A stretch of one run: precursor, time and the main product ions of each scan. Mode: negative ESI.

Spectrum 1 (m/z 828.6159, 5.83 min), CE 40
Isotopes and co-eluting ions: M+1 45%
(59.0128 30)|(78.9579 64)|(152.9957 26)|(279.2330 100)|(281.2501 25)|(283.2647 20)|(301.7800 27)|(492.3455 10)|(741.5504 18)|(754.5765 46)

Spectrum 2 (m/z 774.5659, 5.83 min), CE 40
(78.9579 100)|(152.9950 5)|(253.2186 4)|(301.7784 19)|(329.2484 37)|(377.2467 6)|(405.2773 62)|(423.2878 5)|(462.2988 6)|(687.5324 35)

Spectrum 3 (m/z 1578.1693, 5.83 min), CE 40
(168.0425 5)|(224.0695 3)|(255.2330 62)|(256.2361 12)|(281.2488 100)|(282.2522 28)|(744.5565 94)|(745.5596 82)|(819.5934 3)

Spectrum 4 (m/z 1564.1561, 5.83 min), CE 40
(224.0690 2)|(255.2328 38)|(281.2486 63)|(301.7737 4)|(744.5564 100)|(745.5610 4)|(804.5739 6)

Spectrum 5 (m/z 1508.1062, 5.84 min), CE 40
(140.0110 4)|(179.6750 2)|(196.0393 3)|(207.2253 2)|(301.8062 8)|(303.2329 59)|(444.2903 4)|(462.2997 8)|(748.5300 100)

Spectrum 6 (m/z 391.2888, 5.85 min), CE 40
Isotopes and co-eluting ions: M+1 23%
(59.0125 100)|(69.9129 4)|(155.0724 4)|(301.7994 7)|(314.8783 5)

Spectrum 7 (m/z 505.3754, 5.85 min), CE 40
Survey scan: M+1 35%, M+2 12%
(55.9351 4)|(59.0125 100)|(73.9322 3)|(116.9057 3)|(175.0976 3)|(301.7704 10)|(301.8130 7)|(358.7155 4)|(445.3544 7)

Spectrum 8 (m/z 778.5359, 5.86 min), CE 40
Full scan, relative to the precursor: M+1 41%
(78.9579 16)|(140.0111 8)|(255.2328 30)|(259.2433 6)|(295.2642 48)|(301.8004 4)|(303.2330 100)|(492.3104 9)|(718.5386 12)|(778.5407 21)

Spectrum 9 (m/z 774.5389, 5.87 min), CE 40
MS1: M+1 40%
(78.9578 100)|(140.0108 5)|(301.7929 16)|(303.2327 31)|(329.2483 51)|(377.2498 5)|(405.2775 51)|(462.2967 6)|(687.5350 30)|(774.5460 31)

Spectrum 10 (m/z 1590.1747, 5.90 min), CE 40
(168.0420 4)|(253.2165 5)|(255.2329 20)|(256.2379 5)|(281.2484 100)|(282.2522 25)|(744.5564 37)|(745.5590 35)|(770.5725 35)|(771.5746 39)

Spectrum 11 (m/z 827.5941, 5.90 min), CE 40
(78.9580 12)|(89.0360 4)|(167.1173 4)|(281.2484 100)|(301.7815 18)|(305.2504 5)|(770.5658 29)

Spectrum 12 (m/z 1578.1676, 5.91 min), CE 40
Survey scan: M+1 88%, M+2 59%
(168.0423 3)|(224.0694 2)|(253.2173 5)|(255.2329 34)|(281.2486 74)|(283.2646 3)|(301.7999 4)|(744.5561 100)|(745.5606 3)|(818.5893 3)

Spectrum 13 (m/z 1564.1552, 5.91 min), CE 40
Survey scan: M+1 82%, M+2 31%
(253.2180 7)|(255.2328 43)|(256.2357 10)|(281.2486 100)|(282.2516 25)|(283.2644 4)|(301.7811 4)|(744.5557 89)|(745.5593 77)|(805.5757 3)

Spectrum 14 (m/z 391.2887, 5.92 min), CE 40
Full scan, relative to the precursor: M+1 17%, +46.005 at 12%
(59.0125 100)|(72.7898 4)|(73.5265 4)|(116.2839 4)|(234.4725 4)|(301.7707 7)|(301.8058 9)|(302.4850 5)

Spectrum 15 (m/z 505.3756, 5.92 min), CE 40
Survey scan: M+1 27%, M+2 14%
(59.0125 100)|(78.9314 3)|(153.0078 3)|(188.1413 3)|(215.2112 7)|(301.7764 10)|(445.3564 9)

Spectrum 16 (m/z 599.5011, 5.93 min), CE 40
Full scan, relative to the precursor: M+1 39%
(59.0128 5)|(61.9871 100)|(274.8101 2)|(301.7700 6)|(301.8122 7)|(539.5173 4)

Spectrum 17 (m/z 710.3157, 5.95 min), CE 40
(59.0126 75)|(78.9580 14)|(277.2181 9)|(291.2328 100)|(301.8060 10)|(305.2477 5)|(337.9363 4)|(436.2857 11)

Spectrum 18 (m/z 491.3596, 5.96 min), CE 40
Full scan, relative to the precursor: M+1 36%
(288.0990 56)|(301.7815 100)|(341.2090 63)|(472.9016 58)

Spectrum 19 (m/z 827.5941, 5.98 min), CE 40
(78.9581 13)|(168.0430 5)|(255.2313 5)|(281.2486 100)|(301.7948 12)|(307.2659 4)|(407.7751 3)|(525.8882 4)|(753.5612 4)|(770.5716 34)

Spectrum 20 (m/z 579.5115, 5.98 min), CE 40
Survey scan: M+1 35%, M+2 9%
(133.0269 16)|(237.2229 28)|(280.2637 25)|(298.3219 16)|(301.7707 57)|(301.8136 56)|(536.5062 100)

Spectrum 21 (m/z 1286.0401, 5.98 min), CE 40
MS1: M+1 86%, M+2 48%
(285.2593 7)|(301.2217 7)|(301.7889 18)|(303.2323 6)|(313.0310 3)|(315.0885 3)|(329.2489 42)|(436.2834 5)|(686.3566 5)|(748.5288 100)

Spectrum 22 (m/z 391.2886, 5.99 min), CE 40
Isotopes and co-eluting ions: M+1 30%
(59.0125 100)|(86.0249 4)|(105.2725 3)|(112.9869 3)|(135.5379 3)|(141.3876 3)|(158.4435 4)|(158.6423 3)

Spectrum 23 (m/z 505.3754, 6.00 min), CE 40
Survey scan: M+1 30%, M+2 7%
(59.0126 100)|(87.8805 2)|(200.8050 2)|(225.2096 3)|(301.7971 2)|(341.1096 2)|(366.4354 2)|(445.3534 7)

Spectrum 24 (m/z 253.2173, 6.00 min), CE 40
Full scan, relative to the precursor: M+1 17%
(215.2084 2)|(253.2172 100)

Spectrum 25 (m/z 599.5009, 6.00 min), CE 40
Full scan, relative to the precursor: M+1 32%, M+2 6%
(59.0129 5)|(61.9870 100)|(129.0937 3)|(331.2187 3)|(539.5100 6)

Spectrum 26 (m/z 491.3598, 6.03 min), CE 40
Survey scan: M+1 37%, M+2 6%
(142.9340 30)|(235.1104 29)|(270.0382 31)|(301.8030 100)|(343.2157 27)

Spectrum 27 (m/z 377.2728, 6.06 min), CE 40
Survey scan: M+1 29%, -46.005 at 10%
(60.9182 46)|(242.9396 50)|(301.7743 100)|(301.8137 85)

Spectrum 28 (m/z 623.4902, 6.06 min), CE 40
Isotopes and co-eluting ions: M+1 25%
(59.0126 100)|(119.0644 7)|(155.0183 7)|(173.8778 7)|(234.8058 7)|(301.7669 25)|(301.8109 34)|(468.0509 7)|(546.6566 7)|(563.5247 24)

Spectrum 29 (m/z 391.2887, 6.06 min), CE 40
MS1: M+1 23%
(59.0125 100)|(199.8552 3)|(248.9613 3)|(301.7976 26)

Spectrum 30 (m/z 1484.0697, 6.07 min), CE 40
(140.0108 8)|(253.2169 23)|(255.2333 18)|(281.2484 56)|(283.2642 53)|(301.8029 8)|(303.2327 60)|(480.3086 7)|(716.5247 58)|(766.5402 100)

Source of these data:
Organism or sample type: Homo sapiens; Rickettsia parkeri
Mass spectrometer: Thermo Q Exactive HF hybrid Orbitrap
This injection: treatment: Rickettsia parkeri infection; strain: A549; material: A549 cells; time: 4 days
Title: Evolutionary genomics identifies host-directed therapeutics to treat intracellular bacterial infections
